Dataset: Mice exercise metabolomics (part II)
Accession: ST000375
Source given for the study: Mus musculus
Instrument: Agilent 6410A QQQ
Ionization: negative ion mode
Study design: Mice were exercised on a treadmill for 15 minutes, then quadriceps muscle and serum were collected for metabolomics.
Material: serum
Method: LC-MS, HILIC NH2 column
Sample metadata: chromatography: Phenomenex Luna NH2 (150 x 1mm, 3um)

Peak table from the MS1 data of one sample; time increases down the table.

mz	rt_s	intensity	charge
248.047	604	1.7e3	-
331.105	604	8.0e2	-
172.834	605	8.3e2	-
276.050	605	8.3e2	-
209.068	605	7.2e2	-
208.071	607	1.2e3	-
136.934	607	7.9e2	-
234.924	610	1.1e3	-
168.837	610	7.3e2	-
248.044	611	1.7e3	-
171.139	612	1.7e3	-
177.041	612	1.2e3	-
280.987	612	8.7e2	-
288.910	613	2.1e3	-
345.088	613	9.9e2	-
271.088	613	8.2e2	-
209.065	613	7.4e2	-
180.995	615	1.2e3	-
459.068	615	8.5e2	-
287.912	615	8.2e2	-
495.045	616	2.3e3	1
325.022	616	1.5e3	-
125.042	617	1.7e3	-
233.925	617	1.1e3	-
129.093	617	9.8e2	-
136.936	617	8.3e2	-
233.000	618	9.7e2	-
134.975	619	7.4e2	-
209.067	619	7.1e2	-
195.811	621	2.5e3	-
172.830	621	8.5e2	-
330.978	621	7.9e2	-
194.908	622	1.3e3	-
233.927	622	1.0e3	-
135.972	623	7.9e2	-
170.834	624	8.3e2	-
249.035	625	2.6e3	-
235.182	625	1.3e3	-
128.035	625	1.2e3	-
132.923	625	1.0e3	-
128.037	626	1.2e3	-
270.795	626	1.0e3	-
177.036	626	8.7e2	-
199.171	627	9.4e2	-
193.051	628	1.8e3	-
339.031	628	8.0e2	-
325.016	629	9.8e2	-
444.970	632	7.8e2	-
380.978	635	7.6e2	-
274.059	636	8.6e2	-
182.924	636	7.4e2	-
198.891	637	2.2e3	-
199.804	637	1.3e3	-
266.803	637	1.0e3	-
260.845	637	8.2e2	-
304.856	639	8.7e2	-
235.184	639	8.4e2	-
238.884	640	1.9e3	-
233.002	640	1.0e3	-
230.920	641	8.2e2	-
260.848	642	1.1e3	-
174.922	642	8.8e2	-
230.987	643	1.3e3	-
330.978	643	9.4e2	-
177.041	643	9.2e2	-
228.931	643	8.9e2	-
61.990	643	7.8e2	-
250.835	644	1.4e3	-
270.798	644	1.2e3	-
222.933	644	8.4e2	-
152.884	645	2.6e3	-
394.973	645	8.3e2	-
806.989	646	8.7e2	-
94.982	646	7.4e2	-
121.030	647	1.1e3	-
143.108	649	1.9e3	-
233.000	649	1.0e3	-
164.981	649	9.6e2	-
248.841	650	1.3e3	-
222.938	650	1.1e3	-
252.835	650	8.9e2	-
230.992	650	8.3e2	-
208.073	651	8.8e2	-
194.939	652	7.3e2	-
268.801	653	1.7e3	-
252.833	653	7.8e2	-
298.843	653	7.7e2	-
420.774	653	7.3e2	-
200.890	654	2.6e3	-
180.928	654	2.1e3	-
142.021	654	1.8e3	-
422.773	654	8.6e2	-
118.971	655	1.1e3	-
198.964	656	1.7e3	-
132.921	656	1.6e3	-
362.815	656	9.9e2	-
99.007	656	8.3e2	-
181.006	657	2.6e3	-
204.971	657	1.0e3	-
199.170	657	9.4e2	-
230.917	657	8.8e2	-
298.840	658	1.0e3	-
480.730	658	9.0e2	-
271.084	658	7.9e2	-
220.983	658	7.4e2	-
101.025	659	1.8e3	-
248.838	659	1.5e3	-
127.003	659	1.3e3	-
164.977	659	1.2e3	-
306.854	659	1.1e3	-
145.015	659	1.1e3	-
260.846	659	1.1e3	-
472.718	659	9.8e2	-
194.937	659	7.4e2	-
248.894	660	1.3e3	-
182.922	660	1.2e3	-
422.770	660	8.8e2	-
344.980	660	8.7e2	-
228.934	660	8.2e2	-
414.758	660	8.1e2	-
318.806	660	7.1e2	-
316.807	661	1.6e3	-
304.858	661	1.6e3	-
222.935	661	1.1e3	-
246.980	662	1.7e3	-
352.859	663	1.1e3	-
364.811	663	9.2e2	-
150.887	664	2.6e3	-
228.930	664	1.1e3	-
246.898	665	2.7e3	-
238.886	665	2.4e3	-
240.881	665	1.7e3	-
314.811	665	1.3e3	-
230.988	665	1.0e3	-
271.083	667	8.3e2	-
305.021	667	8.0e2	-
98.953	667	7.8e2	-
250.835	668	1.7e3	-
880.021	668	1.0e3	-
344.850	668	9.5e2	-
266.805	669	1.1e3	-
129.091	669	8.3e2	-
286.907	670	1.6e3	-
154.881	670	1.1e3	-
296.843	670	9.2e2	-
136.935	670	9.0e2	-
134.898	671	2.8e3	-
422.774	671	8.8e2	-
480.729	671	7.6e2	-
230.985	672	8.3e2	-
223.037	673	1.5e3	-
171.139	673	1.4e3	-
152.939	674	2.4e3	-
136.896	674	1.0e3	-
260.843	674	9.4e2	-
181.008	675	2.2e3	-
280.985	675	9.7e2	-
420.774	676	7.8e2	-
122.968	677	2.2e3	-
266.804	677	1.3e3	-
198.964	678	1.2e3	-
997.014	678	8.7e2	-
223.042	679	1.7e3	-
193.051	679	1.2e3	-
150.887	681	2.3e3	-
164.980	682	9.5e2	-
288.903	683	1.1e3	-
156.960	683	9.7e2	-
134.972	684	9.2e2	-
362.814	684	7.7e2	-
230.987	685	8.6e2	-
260.845	686	1.1e3	-
232.999	688	8.8e2	-
194.907	689	1.5e3	-
195.811	690	2.3e3	-
165.041	692	1.5e3	-
235.184	692	7.6e2	-
136.893	694	1.2e3	-
256.237	697	1.2e3	-
270.799	698	1.2e3	-
304.860	698	8.5e2	-
136.936	699	9.2e2	-
199.171	703	8.3e2	-
136.892	705	9.6e2	-
136.933	706	1.1e3	-
352.855	706	7.1e2	-
176.044	707	1.1e3	-
230.985	709	8.7e2	-
240.882	710	1.0e3	-
142.023	711	1.2e3	-
968.004	711	8.0e2	-
249.036	712	2.4e3	-
297.082	713	8.0e2	-
180.929	714	1.1e3	-
152.883	716	1.5e3	-
152.941	718	1.0e3	-
143.108	719	1.5e3	-
174.955	721	8.6e2	-
327.018	722	7.3e2	-
152.938	725	1.3e3	-
232.998	725	1.1e3	-
193.054	725	1.1e3	-
142.019	725	7.5e2	-
199.168	726	8.1e2	-
235.181	727	8.3e2	-
223.046	730	1.9e3	-
327.016	730	8.7e2	-
132.869	730	7.4e2	-
880.022	731	1.1e3	-
127.021	731	7.5e2	-
127.026	732	7.5e2	-
214.914	732	7.3e2	-
195.049	733	2.8e3	-
168.836	733	7.3e2	-
427.129	734	1.3e3	-
193.054	734	1.1e3	-
170.834	736	1.4e3	-
274.053	736	1.2e3	-
181.000	736	8.6e2	-
417.071	736	7.7e2	-
130.991	736	7.5e2	-
285.102	737	1.6e3	-
245.044	737	1.0e3	-
336.898	737	8.7e2	-
164.839	738	7.6e2	-
250.980	738	7.4e2	-
268.901	739	7.8e2	-
227.202	740	8.4e2	-
255.822	740	7.4e2	-
256.235	741	8.7e2	-
134.899	742	2.7e3	-
214.918	742	9.8e2	-
364.890	743	1.3e3	-
174.953	743	9.3e2	-
234.925	744	1.5e3	-
208.072	746	1.2e3	-
198.894	746	9.8e2	-
345.091	746	7.7e2	-
164.836	747	9.0e2	-
129.091	747	7.3e2	-
172.831	748	9.2e2	-
280.984	748	8.8e2	-
162.838	749	1.9e3	-
280.070	750	9.2e2	-
312.903	750	8.2e2	-
230.988	751	8.4e2	-
171.140	753	1.0e3	-
132.867	753	8.1e2	-
196.904	754	1.1e3	-
121.030	754	1.1e3	-
310.907	756	8.0e2	-
470.257	756	7.4e2	-
271.157	756	7.3e2	-
982.999	757	1.5e3	-
310.901	759	9.8e2	-
208.070	761	7.9e2	-
292.891	762	1.1e3	-
143.110	762	1.1e3	-
310.904	763	1.1e3	-
176.984	765	1.2e3	-
268.901	765	1.1e3	-
250.982	766	1.2e3	-
248.045	766	1.1e3	-
195.034	766	7.8e2	-
364.886	770	1.3e3	-
256.238	770	1.0e3	-
160.843	771	2.5e3	-
162.839	772	2.3e3	-
176.047	773	1.2e3	-
173.958	773	8.3e2	-
347.090	774	7.4e2	-
248.043	776	1.5e3	-
330.080	776	8.6e2	-
250.983	777	1.4e3	-
325.019	778	2.3e3	-
330.083	778	7.2e2	-
212.931	779	8.3e2	-
209.936	780	1.6e3	-
136.895	780	1.1e3	-
341.033	781	8.1e2	-
199.806	782	2.3e3	-
250.980	782	1.3e3	-
268.904	782	9.8e2	-
172.833	783	9.2e2	-
364.892	785	1.1e3	-
209.938	786	1.2e3	-
503.273	786	9.1e2	-
263.055	786	9.0e2	-
325.023	787	2.5e3	-
806.990	788	9.8e2	-
116.966	788	9.5e2	-
316.064	788	8.5e2	-
289.914	788	7.3e2	-
253.017	788	7.2e2	-
132.869	789	8.9e2	-
331.106	789	8.0e2	-
327.020	790	1.2e3	-
136.893	792	1.3e3	-
161.843	792	1.1e3	-
470.256	792	9.9e2	-
248.045	793	1.4e3	-
364.889	793	1.3e3	-
214.915	793	9.3e2	-
287.913	794	1.6e3	-
136.937	794	1.1e3	-
258.922	795	1.8e3	-
268.902	795	1.2e3	-
285.102	795	1.0e3	-
250.039	795	8.2e2	-
233.925	796	2.2e3	-
157.125	796	2.0e3	-
159.846	796	1.0e3	-
330.082	796	9.0e2	-
290.908	796	8.5e2	-
336.899	796	8.5e2	-
366.887	797	8.2e2	-
274.053	799	1.9e3	-
347.091	799	7.9e2	-
312.908	800	1.1e3	-
503.275	800	9.8e2	-
168.837	800	9.1e2	-
339.036	801	1.5e3	-
121.031	801	7.6e2	-
276.050	802	9.7e2	-
325.020	804	2.6e3	-
235.181	804	7.3e2	-
196.908	805	8.1e2	-
289.909	805	7.7e2	-
234.923	806	2.6e3	-
174.956	806	1.7e3	-
170.836	806	9.9e2	-
261.058	807	1.9e3	-
250.983	808	1.3e3	-
487.287	809	1.2e3	-
257.823	809	8.0e2	-
345.091	810	1.4e3	-
173.957	810	7.3e2	-
143.111	811	1.1e3	-
171.136	812	8.4e2	-
677.955	813	7.5e2	-
780.017	814	2.3e3	-
724.070	814	2.0e3	-
621.993	815	1.8e3	1
706.067	815	1.6e3	1
663.337	815	1.2e3	1
426.020	816	2.5e3	-
211.002	816	1.8e3	-
272.957	816	1.7e3	-
346.055	816	9.8e2	-
544.056	816	9.1e2	-
193.054	816	7.8e2	-
706.054	817	1.3e3	-
601.074	817	8.4e2	-
997.150	817	8.0e2	1
688.094	817	7.3e2	-
736.033	818	2.6e3	1
1004.643	818	2.2e3	2
725.078	818	7.7e2	-
176.046	819	8.4e2	-
620.998	820	9.4e2	-
779.022	820	9.3e2	-
781.019	820	7.9e2	-
635.969	820	7.1e2	-
738.033	821	1.4e3	1
546.064	822	7.9e2	-
208.072	825	7.6e2	-
285.100	827	9.9e2	-
806.990	827	9.0e2	-
136.894	828	1.4e3	-
176.050	828	1.0e3	-
328.042	828	7.3e2	-
325.021	829	2.4e3	-
209.937	829	1.5e3	-
470.263	829	8.0e2	-
274.053	830	1.8e3	-
461.276	830	7.9e2	-
388.133	830	7.7e2	-
256.239	830	7.3e2	-
174.956	831	1.7e3	-
327.017	831	1.0e3	-
250.984	832	1.1e3	-
268.902	832	1.0e3	-
257.820	832	8.0e2	-
199.173	833	8.3e2	-
115.077	834	1.2e3	-
310.905	834	1.0e3	-
212.930	834	8.5e2	-
195.815	836	2.8e3	-
501.262	836	9.7e2	-
470.254	836	8.6e2	-
780.020	836	8.5e2	-
339.036	837	1.4e3	-
255.824	837	9.0e2	-
663.342	837	8.0e2	-
285.098	837	8.0e2	-
194.909	838	2.6e3	-
261.059	838	1.7e3	-
258.925	838	1.5e3	-
742.042	838	8.6e2	-
341.032	840	7.7e2	-
